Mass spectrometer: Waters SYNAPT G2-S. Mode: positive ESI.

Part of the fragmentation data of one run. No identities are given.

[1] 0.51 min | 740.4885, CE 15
#	mass/charge	Relative
1	510.496	28
2	523.226	49
3	544.156	38
4	577.044	39
5	582.241	51
6	589.254	36
7	596.121	30
8	616.557	100
9	630.389	39
10	641.017	64
11	650.931	28
12	655.058	37
13	673.474	50
14	683.630	44

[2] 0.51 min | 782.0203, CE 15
#	mass/charge	Relative
1	526.364	33
2	632.095	43
3	637.982	46
4	655.748	51
5	673.533	62
6	675.201	41
7	680.216	37
8	680.369	100
9	710.782	100
10	715.924	38
11	717.383	37
12	727.616	56
13	776.980	32
14	777.714	34

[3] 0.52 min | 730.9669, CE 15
#	mass/charge	Relative
1	380.666	50
2	549.628	33
3	579.545	73
4	595.628	100
5	600.491	60
6	605.071	44
7	613.657	47
8	622.806	73
9	625.604	38
10	666.957	61
11	689.690	60
12	690.922	52
13	709.087	58
14	720.045	56

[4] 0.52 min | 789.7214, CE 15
#	mass/charge	Relative
1	226.875	30
2	523.729	33
3	584.793	36
4	643.390	100
5	658.302	25
6	658.972	36
7	676.600	71
8	722.684	34
9	725.213	37
10	728.452	53
11	739.067	28
12	749.404	37
13	778.852	75
14	779.015	40

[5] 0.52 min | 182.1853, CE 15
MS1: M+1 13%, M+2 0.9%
#	mass/charge	Relative
1	83.078	49
2	97.960	19
3	123.084	43
4	133.075	86
5	137.098	19
6	143.082	45
7	149.052	51
8	155.055	100
9	163.960	19
10	182.183	84

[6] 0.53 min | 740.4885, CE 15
#	mass/charge	Relative
1	339.820	27
2	484.755	54
3	542.537	29
4	562.617	37
5	566.946	66
6	606.133	52
7	617.415	30
8	640.031	44
9	651.285	32
10	651.751	100
11	657.566	71
12	664.692	47
13	707.162	35
14	732.576	37

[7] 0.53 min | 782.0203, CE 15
#	mass/charge	Relative
1	585.805	55
2	626.108	29
3	648.766	100
4	650.297	33
5	666.603	28
6	668.229	45
7	670.699	62
8	694.219	32
9	694.332	36
10	698.261	33
11	703.134	39
12	736.902	36
13	748.591	29
14	752.378	73

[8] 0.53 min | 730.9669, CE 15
#	mass/charge	Relative
1	374.271	25
2	441.208	26
3	452.730	47
4	533.992	26
5	561.544	100
6	566.663	43
7	568.522	25
8	610.413	52
9	632.399	100
10	638.079	28
11	651.654	75
12	668.832	37
13	678.336	32
14	707.301	32

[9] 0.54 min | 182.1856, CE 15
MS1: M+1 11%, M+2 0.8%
#	mass/charge	Relative
1	65.886	38
2	76.991	21
3	88.921	37
4	94.976	18
5	101.010	17
6	109.069	30
7	111.876	67
8	114.027	43
9	126.092	38
10	129.119	42
11	130.144	23
12	140.063	94
13	165.097	26
14	182.182	100

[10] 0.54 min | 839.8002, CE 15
#	mass/charge	Relative
1	656.224	29
2	706.929	62
3	707.116	68
4	752.011	81
5	761.659	34
6	778.250	39
7	785.828	46
8	786.976	40
9	804.727	31
10	812.132	75
11	819.052	33
12	828.859	54
13	836.810	49
14	836.842	100

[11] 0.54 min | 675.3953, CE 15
#	mass/charge	Relative
1	420.845	42
2	479.505	64
3	494.667	38
4	521.396	39
5	561.354	100
6	562.000	40
7	584.289	56
8	601.787	49
9	624.698	41
10	644.716	57
11	646.175	41
12	649.801	61
13	668.613	98
14	672.516	48

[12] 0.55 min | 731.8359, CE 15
#	mass/charge	Relative
1	526.399	68
2	553.992	52
3	590.292	42
4	599.125	58
5	615.765	48
6	618.802	39
7	630.812	87
8	634.970	64
9	654.912	99
10	660.871	39
11	667.346	98
12	673.265	63
13	681.903	100
14	728.035	61

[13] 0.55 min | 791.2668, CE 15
#	mass/charge	Relative
1	494.433	35
2	590.176	39
3	604.363	44
4	644.940	34
5	691.765	64
6	708.387	41
7	710.938	74
8	716.119	40
9	726.502	59
10	731.011	37
11	733.693	63
12	740.278	100
13	747.611	37
14	783.111	70

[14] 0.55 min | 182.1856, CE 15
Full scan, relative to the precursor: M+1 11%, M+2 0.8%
#	mass/charge	Relative
1	84.952	62
2	113.074	32
3	124.044	100
4	150.017	30
5	154.900	64
6	164.116	64
7	182.189	41

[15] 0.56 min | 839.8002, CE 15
#	mass/charge	Relative
1	685.888	46
2	691.997	38
3	692.299	38
4	713.149	51
5	719.155	41
6	726.997	68
7	733.569	36
8	754.892	50
9	757.100	43
10	776.486	63
11	789.064	39
12	791.784	100
13	798.599	38
14	811.461	79

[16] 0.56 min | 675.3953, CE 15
#	mass/charge	Relative
1	356.148	39
2	418.985	36
3	465.275	55
4	480.068	69
5	545.638	100
6	550.042	54
7	554.443	50
8	559.130	42
9	602.852	40
10	610.903	96
11	614.514	39
12	616.037	38
13	625.211	45
14	638.425	44

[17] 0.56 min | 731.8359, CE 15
#	mass/charge	Relative
1	514.432	45
2	564.342	52
3	565.188	100
4	578.247	70
5	587.683	55
6	596.705	51
7	615.039	49
8	619.201	71
9	651.620	50
10	653.099	56
11	679.286	64
12	681.767	91
13	683.006	50
14	691.038	81

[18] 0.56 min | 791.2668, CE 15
#	mass/charge	Relative
1	448.124	62
2	522.417	56
3	639.826	94
4	640.878	64
5	667.590	43
6	675.412	69
7	688.437	60
8	696.289	95
9	732.205	74
10	737.358	90
11	754.010	81
12	758.471	61
13	789.554	100
14	789.588	87

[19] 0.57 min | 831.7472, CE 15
#	mass/charge	Relative
1	723.230	72
2	726.183	57
3	739.047	100
4	740.140	69
5	749.104	85
6	762.130	59
7	767.965	63
8	780.482	65
9	795.173	95
10	807.824	66
11	815.480	77
12	816.259	81
13	817.505	67
14	820.589	98

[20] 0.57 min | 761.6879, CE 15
#	mass/charge	Relative
1	623.125	30
2	630.725	31
3	644.930	43
4	669.057	65
5	669.194	35
6	672.523	100
7	687.553	79
8	687.967	32
9	692.809	36
10	695.562	31
11	702.977	33
12	738.452	68
13	740.372	97
14	745.948	29

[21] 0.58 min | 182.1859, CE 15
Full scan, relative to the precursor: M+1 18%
#	mass/charge	Relative
1	83.079	100
2	94.035	38
3	102.989	80
4	122.942	56
5	138.082	32
6	182.186	49

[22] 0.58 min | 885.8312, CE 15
#	mass/charge	Relative
1	718.517	55
2	739.462	99
3	775.741	87
4	779.311	75
5	800.577	47
6	801.501	53
7	805.737	54
8	815.874	100
9	819.619	48
10	824.528	54
11	829.020	53
12	849.512	82
13	850.749	61
14	860.494	65

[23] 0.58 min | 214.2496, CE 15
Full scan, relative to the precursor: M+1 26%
#	mass/charge	Relative
1	112.105	12
2	122.943	7
3	126.992	16
4	149.075	27
5	173.098	12
6	190.067	15
7	214.252	100

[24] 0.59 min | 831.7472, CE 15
#	mass/charge	Relative
1	634.721	47
2	669.772	52
3	708.576	51
4	714.710	37
5	727.929	71
6	735.029	67
7	735.503	41
8	754.204	64
9	774.088	76
10	787.738	52
11	790.869	56
12	796.061	100
13	809.678	48
14	822.188	39

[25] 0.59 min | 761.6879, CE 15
#	mass/charge	Relative
1	570.865	41
2	580.745	36
3	606.170	35
4	621.702	74
5	636.493	40
6	637.346	63
7	651.363	68
8	678.107	41
9	681.156	100
10	685.915	51
11	688.963	47
12	702.728	55
13	708.825	34
14	739.183	60

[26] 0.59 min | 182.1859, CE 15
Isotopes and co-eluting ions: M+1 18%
#	mass/charge	Relative
1	84.084	68
2	98.967	17
3	111.952	45
4	116.002	27
5	122.962	32
6	145.000	98
7	182.186	100

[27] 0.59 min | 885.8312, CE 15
#	mass/charge	Relative
1	447.687	35
2	700.314	44
3	711.703	44
4	724.089	83
5	784.407	34
6	786.696	42
7	811.880	89
8	818.483	47
9	824.511	32
10	838.063	100
11	839.180	69
12	842.117	81
13	850.065	43
14	874.602	99

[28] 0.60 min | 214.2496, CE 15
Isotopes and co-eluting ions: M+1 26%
#	mass/charge	Relative
1	71.036	14
2	107.078	13
3	122.962	49
4	195.053	21
5	199.125	12
6	214.248	100

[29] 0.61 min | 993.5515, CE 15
#	mass/charge	Relative
1	833.274	60
2	839.360	100
3	851.703	96
4	853.044	78
5	862.441	64
6	863.203	61
7	868.131	63
8	873.912	60
9	903.202	57
10	905.294	78
11	911.929	70
12	924.885	71
13	986.111	60
14	986.713	80

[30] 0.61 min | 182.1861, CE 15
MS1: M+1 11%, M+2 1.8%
#	mass/charge	Relative
1	73.006	70
2	84.074	98
3	112.871	30
4	122.939	43
5	182.184	100

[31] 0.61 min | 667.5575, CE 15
#	mass/charge	Relative
1	421.929	36
2	465.221	36
3	506.808	67
4	526.893	60
5	538.440	54
6	545.052	48
7	571.517	57
8	582.272	100
9	600.669	64
10	607.156	42
11	608.435	50
12	630.567	72
13	646.254	59
14	665.751	50

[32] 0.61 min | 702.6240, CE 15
#	mass/charge	Relative
1	415.174	30
2	492.533	32
3	515.960	31
4	533.804	100
5	566.629	39
6	573.365	69
7	584.660	74
8	587.342	31
9	605.458	39
10	606.613	34
11	659.392	35
12	661.522	41
13	668.269	29
14	693.452	38

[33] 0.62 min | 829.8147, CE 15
#	mass/charge	Relative
1	470.919	62
2	633.832	51
3	717.241	49
4	731.658	51
5	732.241	87
6	750.422	100
7	751.562	78
8	772.531	56
9	774.125	50
10	781.682	64
11	787.611	65
12	805.578	65
13	809.359	92
14	810.795	51

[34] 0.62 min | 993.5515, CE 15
#	mass/charge	Relative
1	653.814	13
2	774.421	14
3	822.976	13
4	831.591	13
5	832.824	17
6	833.144	14
7	867.790	13
8	868.640	19
9	881.128	13
10	904.281	13
11	984.478	13
12	989.084	31
13	989.106	12
14	993.546	100

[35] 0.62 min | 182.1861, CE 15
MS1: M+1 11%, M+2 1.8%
#	mass/charge	Relative
1	100.102	35
2	102.992	34
3	112.972	100
4	182.185	84

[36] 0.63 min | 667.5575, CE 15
#	mass/charge	Relative
1	414.175	42
2	439.212	48
3	440.329	42
4	464.740	61
5	491.966	100
6	491.999	45
7	527.318	54
8	576.235	46
9	580.827	67
10	588.453	56
11	606.777	66
12	612.121	60
13	619.773	61
14	652.819	51

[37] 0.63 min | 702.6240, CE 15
#	mass/charge	Relative
1	373.176	35
2	474.718	26
3	492.705	24
4	496.725	29
5	502.420	30
6	519.514	53
7	534.140	35
8	571.249	29
9	605.900	59
10	613.308	100
11	628.101	24
12	643.116	77
13	659.629	33
14	687.692	23

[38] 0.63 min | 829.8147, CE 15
#	mass/charge	Relative
1	424.178	48
2	630.068	64
3	649.180	100
4	659.474	58
5	666.857	59
6	679.389	92
7	683.561	69
8	716.194	94
9	732.418	50
10	740.950	82
11	761.016	94
12	770.248	55
13	805.196	85
14	806.423	93

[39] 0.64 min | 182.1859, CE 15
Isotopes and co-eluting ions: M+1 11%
#	mass/charge	Relative
1	53.958	31
2	54.919	82
3	74.047	47
4	83.981	35
5	100.017	21
6	100.105	82
7	115.878	43
8	140.176	100
9	154.062	24
10	158.986	29
11	159.164	39
12	167.792	82
13	171.089	55
14	182.190	89

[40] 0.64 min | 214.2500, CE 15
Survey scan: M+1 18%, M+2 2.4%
#	mass/charge	Relative
1	94.102	37
2	121.026	26
3	128.055	14
4	133.980	10
5	136.981	10
6	140.942	25
7	191.064	12
8	199.141	15
9	203.137	29
10	214.251	100

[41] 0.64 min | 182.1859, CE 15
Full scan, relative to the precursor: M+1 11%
#	mass/charge	Relative
1	57.976	78
2	78.919	24
3	100.104	100
4	155.088	46
5	155.942	47
6	165.098	24

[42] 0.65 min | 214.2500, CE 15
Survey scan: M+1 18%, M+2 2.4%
#	mass/charge	Relative
1	53.937	14
2	110.989	6
3	111.952	12
4	147.060	19
5	159.084	17
6	175.092	6
7	191.054	14
8	214.250	100

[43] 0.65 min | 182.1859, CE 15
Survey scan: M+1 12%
#	mass/charge	Relative
1	87.868	48
2	99.964	41
3	105.921	47
4	106.018	44
5	107.094	44
6	115.105	47
7	128.847	38
8	132.100	53
9	145.094	100
10	147.939	89
11	149.055	55
12	150.942	54
13	172.915	50
14	182.183	83

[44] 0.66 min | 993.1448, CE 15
#	mass/charge	Relative
1	646.172	46
2	697.292	40
3	716.873	48
4	830.859	39
5	858.955	34
6	871.612	55
7	871.950	36
8	873.661	63
9	903.079	48
10	916.653	40
11	921.146	43
12	922.153	80
13	924.638	100
14	974.603	34

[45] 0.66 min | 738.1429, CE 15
#	mass/charge	Relative
1	504.751	36
2	610.867	38
3	637.474	61
4	640.582	43
5	643.708	37
6	649.139	35
7	664.505	88
8	669.641	40
9	672.124	35
10	672.418	54
11	675.410	100
12	685.985	41
13	690.481	40
14	706.941	44

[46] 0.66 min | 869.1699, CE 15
#	mass/charge	Relative
1	757.315	66
2	762.989	54
3	783.727	51
4	786.630	91
5	786.733	37
6	800.020	65
7	805.036	64
8	808.714	47
9	823.151	40
10	825.101	90
11	831.556	55
12	837.786	77
13	851.142	100
14	853.597	77

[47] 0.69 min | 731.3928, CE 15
#	mass/charge	Relative
1	402.848	38
2	507.863	37
3	513.815	100
4	515.510	40
5	533.058	59
6	537.458	55
7	537.625	41
8	549.127	84
9	581.477	92
10	589.083	39
11	592.367	74
12	673.061	41
13	700.029	39
14	712.400	98

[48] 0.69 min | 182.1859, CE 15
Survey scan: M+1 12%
#	mass/charge	Relative
1	98.954	35
2	98.978	34
3	119.081	46
4	129.037	58
5	150.980	20
6	182.183	100

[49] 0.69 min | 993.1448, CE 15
#	mass/charge	Relative
1	231.093	74
2	241.142	51
3	866.745	89
4	882.015	45
5	899.514	70
6	935.255	80
7	952.337	100
8	955.118	84
9	972.171	70
10	972.343	55
11	983.937	75
12	987.221	83
13	987.500	49
14	993.146	88

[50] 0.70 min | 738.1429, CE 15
#	mass/charge	Relative
1	293.117	68
2	423.023	56
3	457.450	72
4	524.880	100
5	526.975	71
6	529.079	53
7	537.085	59
8	617.959	94
9	654.098	76
10	697.204	66
11	697.435	63
12	702.687	87
13	717.628	48
14	725.375	67

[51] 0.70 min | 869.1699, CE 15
#	mass/charge	Relative
1	583.946	37
2	624.608	18
3	644.677	20
4	674.638	33
5	675.318	21
6	688.050	25
7	696.067	17
8	723.468	18
9	739.526	31
10	786.250	50
11	810.276	24
12	820.062	100
13	831.664	25
14	860.970	22

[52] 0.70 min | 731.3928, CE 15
#	mass/charge	Relative
1	303.783	24
2	400.411	36
3	432.677	30
4	502.221	30
5	509.384	88
6	558.429	45
7	596.760	26
8	627.263	59
9	643.142	24
10	646.263	40
11	691.082	26
12	694.458	25
13	694.540	100
14	700.569	44

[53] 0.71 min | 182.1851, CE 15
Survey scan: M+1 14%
#	mass/charge	Relative
1	51.933	100
2	60.068	27
3	67.031	21
4	68.072	23
5	82.938	43
6	91.914	28
7	96.926	47
8	97.962	24
9	120.859	24
10	123.932	26
11	140.035	21
12	149.190	66
13	152.058	28
14	165.884	47

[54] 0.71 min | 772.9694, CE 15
#	mass/charge	Relative
1	595.256	27
2	603.690	26
3	625.898	44
4	644.502	42
5	669.980	26
6	682.813	61
7	690.137	33
8	697.410	41
9	705.484	62
10	711.445	100
11	739.948	64
12	743.354	28
13	746.503	33
14	753.741	61

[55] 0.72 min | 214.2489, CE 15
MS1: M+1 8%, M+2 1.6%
#	mass/charge	Relative
1	85.096	21
2	116.052	16
3	117.048	9
4	141.133	21
5	156.954	14
6	182.094	25
7	189.069	10
8	214.249	100

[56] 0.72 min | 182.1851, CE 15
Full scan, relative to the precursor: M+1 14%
#	mass/charge	Relative
1	109.070	57
2	125.066	100
3	132.123	31
4	133.042	32
5	141.151	49
6	166.092	47
7	180.061	97
8	182.186	95

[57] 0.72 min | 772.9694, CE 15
#	mass/charge	Relative
1	567.332	29
2	585.409	27
3	639.769	57
4	670.444	56
5	684.084	60
6	689.359	65
7	696.760	26
8	698.224	100
9	704.547	29
10	708.498	60
11	711.302	31
12	727.392	46
13	749.264	37
14	771.036	28

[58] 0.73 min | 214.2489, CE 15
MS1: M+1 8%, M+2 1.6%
#	mass/charge	Relative
1	120.082	55
2	168.064	24
3	200.112	49
4	214.247	100
5	214.252	66

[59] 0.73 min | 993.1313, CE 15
#	mass/charge	Relative
1	814.580	61
2	825.498	100
3	840.531	98
4	848.853	79
5	868.194	53
6	898.118	57
7	900.023	54
8	916.884	76
9	932.196	53
10	941.269	72
11	960.051	54
12	966.294	49
13	982.768	98
14	984.945	55

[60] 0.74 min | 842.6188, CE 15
#	mass/charge	Relative
1	699.728	86
2	717.425	55
3	721.796	99
4	725.394	61
5	730.404	65
6	754.085	54
7	755.317	56
8	757.842	67
9	759.278	62
10	774.427	62
11	782.738	64
12	812.645	100
13	822.896	91
14	840.023	62
